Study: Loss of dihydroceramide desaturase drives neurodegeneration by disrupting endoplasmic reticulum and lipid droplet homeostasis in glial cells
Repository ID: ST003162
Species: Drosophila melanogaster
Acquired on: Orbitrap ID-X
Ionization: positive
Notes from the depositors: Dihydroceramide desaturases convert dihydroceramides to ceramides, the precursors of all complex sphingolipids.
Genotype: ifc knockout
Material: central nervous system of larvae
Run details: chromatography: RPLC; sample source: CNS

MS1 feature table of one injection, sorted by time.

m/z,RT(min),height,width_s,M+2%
253.239,23.16,6.1e4,36,-
808.739,23.18,6.8e4,12,-
836.769,23.18,6.1e4,9,-
834.754,23.22,6.5e4,10,-
862.785,23.23,5.3e4,8,-
796.739,23.35,8.8e4,7,-
797.742,23.37,5.1e4,6,-
827.710,23.38,1.4e5,5,20
892.832,23.39,1.4e5,5,21
906.848,23.39,1.1e5,5,23
879.812,23.39,4.4e4,5,-
918.848,23.41,3.2e5,5,22
853.725,23.41,2.7e5,5,17
932.864,23.41,2.1e5,5,26
869.699,23.41,4.5e4,5,-
879.741,23.43,1.9e5,5,-
944.864,23.43,1.8e5,5,-
945.867,23.44,1.4e5,5,-
958.879,23.44,1.4e5,5,27
1322.376,23.44,1.1e5,5,-
1317.379,23.45,3.3e5,5,-
880.744,23.45,1.1e5,5,-
1321.377,23.46,2.0e5,5,-
900.801,23.47,1.8e5,5,-
928.832,23.47,1.4e5,5,27
838.785,23.56,5.2e4,9,-
810.754,23.56,6.5e4,9,22
836.770,23.58,5.0e4,9,-
1391.397,23.64,2.5e5,5,-
824.770,23.74,1.2e5,10,20
934.879,23.74,4.3e4,4,-
850.786,23.75,2.0e5,5,-
946.879,23.75,9.2e4,4,23
920.864,23.75,5.7e4,5,22
904.832,23.76,2.9e5,5,21
881.757,23.76,7.9e4,4,24
960.895,23.76,6.8e4,4,23
473.265,23.76,4.6e4,7,-
902.817,23.77,2.2e5,5,-
930.848,23.78,1.5e5,5,29
